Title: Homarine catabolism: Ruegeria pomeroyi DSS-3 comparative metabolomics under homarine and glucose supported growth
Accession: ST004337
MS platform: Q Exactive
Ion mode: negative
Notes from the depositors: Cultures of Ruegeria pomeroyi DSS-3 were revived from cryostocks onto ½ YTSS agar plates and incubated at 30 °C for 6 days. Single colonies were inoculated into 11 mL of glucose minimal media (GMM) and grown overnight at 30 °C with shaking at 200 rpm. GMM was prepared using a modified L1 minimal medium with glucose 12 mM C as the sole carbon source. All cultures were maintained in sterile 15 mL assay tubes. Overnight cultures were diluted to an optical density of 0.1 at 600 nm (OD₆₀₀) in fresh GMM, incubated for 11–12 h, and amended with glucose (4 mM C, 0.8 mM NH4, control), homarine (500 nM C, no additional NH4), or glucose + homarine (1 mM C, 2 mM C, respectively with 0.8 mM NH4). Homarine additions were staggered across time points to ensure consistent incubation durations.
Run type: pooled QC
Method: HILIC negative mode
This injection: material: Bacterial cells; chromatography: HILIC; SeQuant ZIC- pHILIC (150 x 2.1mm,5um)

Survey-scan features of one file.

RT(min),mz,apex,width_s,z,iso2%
24.25,80.013,1.3e5,34,-,-
24.25,196.036,8.6e4,7,-,-
24.25,64.018,7.9e4,11,-,-
24.28,100.022,9.2e4,57,-,-
24.30,95.979,2.1e5,9,-,-
24.30,108.027,1.8e5,45,-,-
24.30,184.072,1.3e5,39,-,-
24.30,88.039,1.1e5,18,-,-
24.30,210.052,1.1e5,65,-,-
24.30,181.061,1.0e5,11,-,-
24.30,161.082,6.7e4,6,-,-
24.30,200.067,6.7e4,13,-,-
24.30,114.055,6.4e4,14,-,-
24.30,144.040,6.3e4,11,-,-
24.30,181.025,5.2e4,8,-,-
24.30,163.070,4.6e4,6,-,-
24.31,173.056,1.0e5,25,-,-
24.31,195.088,9.8e4,44,-,-
24.31,107.037,9.8e4,35,-,-
24.31,165.049,9.1e4,50,-,-
24.31,152.082,8.0e4,20,-,-
24.31,225.063,7.7e4,33,-,-
24.31,162.041,7.5e4,8,-,-
24.33,123.030,2.2e5,38,-,-
24.34,224.067,8.6e4,15,-,-
24.34,123.821,6.0e4,20,-,-
24.34,143.009,5.9e4,10,-,-
24.38,61.017,1.7e5,19,-,-
24.38,234.063,8.3e4,13,-,-
24.38,197.056,6.9e4,15,-,-
24.38,215.068,5.0e4,5,-,-
24.39,94.040,1.7e5,25,-,-
24.39,239.078,8.8e4,62,-,-
24.39,61.037,8.7e4,9,-,-
24.39,130.050,7.9e4,39,-,-
24.39,122.966,6.9e4,15,-,-
24.39,119.043,6.7e4,8,-,-
24.39,121.014,6.1e4,12,-,-
24.39,246.063,5.2e4,9,-,-
24.41,153.041,1.4e5,80,-,-
24.41,145.040,9.0e4,17,-,-
24.41,149.082,6.7e4,13,-,-
24.41,222.063,5.8e4,14,-,-
24.41,78.958,5.0e4,13,-,-
24.42,109.022,1.0e5,80,-,-
24.42,152.034,9.0e4,21,-,-
24.42,68.997,7.8e4,27,-,-
24.42,124.022,6.8e4,19,-,-
24.44,135.055,2.9e5,58,-,-
24.44,138.019,1.8e5,69,-,-
24.44,75.019,1.1e5,43,-,-
24.44,256.890,9.0e4,39,-,-
24.44,226.073,8.9e4,16,-,-
24.44,68.024,8.1e4,15,-,-
24.44,116.927,7.8e4,33,-,-
24.44,122.071,7.1e4,8,-,-
24.44,146.046,5.9e4,6,-,-
24.45,165.041,3.0e5,82,-,-
24.45,154.025,2.6e5,43,-,-
24.45,136.014,2.6e5,48,-,-
24.45,61.016,2.4e5,6,-,-
24.45,96.055,2.1e5,101,-,-
24.45,128.045,1.9e5,59,-,-
24.45,90.018,1.7e5,25,-,-
24.45,214.081,1.4e5,11,-,-
24.45,61.009,1.1e5,40,-,-
24.45,163.025,1.0e5,27,-,-
24.45,226.872,9.8e4,17,-,-
24.45,115.022,8.4e4,13,-,-
24.45,328.925,8.4e4,19,-,-
24.45,107.060,6.3e4,16,-,-
24.45,228.070,6.3e4,16,-,-
24.45,297.084,5.0e4,8,-,-
24.45,158.071,4.9e4,8,-,-
24.47,89.013,2.9e5,70,-,-
24.47,147.030,2.7e5,93,-,-
24.47,132.019,2.6e5,83,-,-
24.47,121.003,2.0e5,54,-,-
24.47,174.030,1.3e5,33,-,-
24.47,148.014,1.1e5,62,-,-
24.47,126.066,1.1e5,67,-,-
24.47,162.078,1.0e5,34,-,-
24.47,161.082,8.5e4,24,-,-
24.47,64.018,8.0e4,13,-,-
24.47,185.082,7.7e4,6,-,-
24.47,111.038,7.2e4,19,-,-
24.47,205.036,7.0e4,9,-,-
24.47,186.041,5.7e4,10,-,-
24.48,183.040,1.6e5,36,-,-
24.48,208.084,8.1e4,22,-,-
24.48,247.084,7.2e4,8,-,-
24.52,124.039,1.9e5,75,-,-
24.53,103.039,9.8e4,24,-,-
24.53,175.025,9.3e4,25,-,-
24.53,237.063,9.2e4,64,-,-
24.53,169.051,8.7e4,7,-,-
24.53,120.032,7.9e4,5,-,-
24.53,108.008,7.9e4,20,-,-
24.55,93.028,1.4e5,51,-,-
24.55,140.054,9.3e4,21,-,-
24.55,185.056,9.3e4,54,-,-
24.55,141.049,7.8e4,13,-,-
24.55,151.070,7.4e4,30,-,-
24.55,139.025,6.6e4,17,-,-
24.55,216.052,6.3e4,11,-,-
24.55,223.047,5.3e4,4,-,-
24.56,84.027,3.3e5,77,-,-
24.56,88.039,1.1e5,34,-,-
24.56,224.067,8.0e4,9,-,-
24.56,126.055,6.7e4,9,-,-
24.58,156.041,3.2e5,61,-,-
24.58,115.050,2.8e5,79,-,-
24.58,107.011,1.1e5,8,-,-
24.58,121.028,1.1e5,5,-,-
24.58,181.036,9.7e4,29,-,-
24.58,226.875,8.7e4,18,-,-
24.60,203.057,2.5e5,87,-,-
24.60,159.030,2.3e5,81,-,-
24.60,192.041,2.1e5,29,-,-
24.60,141.066,1.7e5,68,-,-
24.60,179.045,1.2e5,53,-,-
24.60,93.019,1.1e5,45,-,-
24.60,142.050,9.6e4,41,-,-
24.60,194.068,8.9e4,16,-,-
24.60,249.063,8.3e4,9,-,-
24.60,155.056,7.4e4,13,-,-
24.60,146.045,6.8e4,22,-,-
24.61,162.030,3.3e5,84,-,-
24.61,157.025,1.5e5,29,-,-
24.61,144.040,7.3e4,23,-,-
24.61,256.084,4.6e4,8,-,-
24.63,61.017,1.5e5,15,-,-
24.63,124.003,1.4e5,56,-,-
24.63,61.003,1.1e5,14,-,-
24.63,234.063,7.8e4,23,-,-
24.63,214.078,6.0e4,9,-,-
24.63,123.864,5.8e4,14,-,-
24.64,165.030,2.1e5,64,-,-
24.64,168.077,1.6e5,77,-,-
24.64,106.016,1.5e5,4,-,-
24.64,151.033,6.8e4,24,-,-
24.64,306.085,6.1e4,20,-,-
24.64,249.099,4.8e4,8,-,-
24.66,90.018,2.0e5,15,-,-
24.66,97.011,1.2e5,48,-,-
24.66,176.065,1.0e5,35,-,-
24.66,163.070,6.0e4,10,-,-
24.67,94.040,1.8e5,24,-,-
24.67,80.000,1.2e5,33,-,-
24.67,70.029,1.2e5,35,-,-
24.67,204.052,1.1e5,30,-,-
24.67,115.002,1.1e5,49,-,-
24.67,211.083,7.1e4,15,-,-
24.67,148.062,5.8e4,8,-,-
24.67,105.008,5.6e4,6,-,-
24.69,69.016,3.4e5,69,-,-
24.69,194.057,3.3e5,57,-,-
24.69,177.041,3.0e5,79,-,-
24.69,79.029,2.6e5,71,-,-
24.69,180.077,2.5e5,85,-,-
24.69,123.030,2.1e5,30,-,-
24.69,99.055,1.7e5,44,-,-
24.69,119.035,1.5e5,16,-,-
24.69,220.084,1.4e5,80,-,-
24.69,167.065,7.9e4,38,-,-
24.69,246.063,7.5e4,8,-,-
24.69,78.958,6.5e4,12,-,-
24.69,226.048,6.5e4,14,-,-
24.69,123.820,5.5e4,10,-,-
24.69,119.043,5.1e4,9,-,-
24.69,119.048,4.8e4,8,-,-
24.71,171.040,2.1e5,29,-,-
24.71,140.034,1.7e5,21,-,-
24.71,106.016,1.3e5,5,-,-
24.71,195.088,9.3e4,29,-,-
24.72,117.029,1.3e5,22,-,-
24.72,131.009,9.0e4,24,-,-
24.72,228.069,6.0e4,10,-,-
24.74,156.029,1.0e5,33,-,-
24.74,66.034,6.6e4,13,-,-
24.74,160.024,5.7e4,6,-,-
24.75,117.018,2.6e5,34,-,-
24.75,96.019,2.5e5,79,-,-
24.75,133.014,6.5e4,11,-,-
24.77,219.052,1.3e5,31,-,-
24.77,82.960,7.5e4,9,-,-
24.77,227.057,5.9e4,8,-,-
24.77,127.039,5.8e4,12,-,-
24.78,89.013,2.8e5,13,-,-
24.78,99.027,2.1e5,61,-,-
24.78,103.029,7.6e4,45,-,-
24.78,125.054,7.0e4,33,-,-
24.78,114.055,5.9e4,9,-,-
24.78,156.908,5.8e4,14,-,-
24.78,265.058,5.4e4,9,-,-
24.80,90.018,2.0e5,7,-,-
24.80,80.013,1.7e5,40,-,-
24.80,151.025,1.3e5,43,-,-
24.80,165.049,1.1e5,32,-,-
24.80,150.049,7.7e4,6,-,-
24.80,226.870,6.2e4,11,-,-
24.80,121.059,4.7e4,8,-,-
24.81,166.025,1.9e5,42,-,-
24.81,121.028,1.2e5,14,-,-
24.81,262.907,1.0e5,24,-,-
24.81,211.047,6.4e4,13,-,-
24.81,121.022,4.4e4,7,-,-
24.85,169.061,1.5e5,14,-,-
24.85,236.079,9.3e4,39,-,-
24.85,161.035,8.3e4,16,-,-
24.85,258.100,5.8e4,10,-,-
24.85,137.071,5.4e4,6,-,-
24.85,190.081,5.3e4,12,-,-
24.86,200.067,8.1e4,24,-,-
24.88,216.052,7.1e4,15,-,-
24.88,82.048,6.3e4,19,-,-
24.88,179.065,3.8e4,6,-,-
24.89,61.017,2.1e5,7,-,-
24.91,328.925,8.2e4,5,-,-
24.92,61.017,1.1e5,5,-,-
24.94,183.052,9.5e4,47,-,-
24.96,61.001,2.5e5,6,-,-
24.96,226.873,8.9e4,13,-,-
24.97,109.014,1.5e5,65,-,-
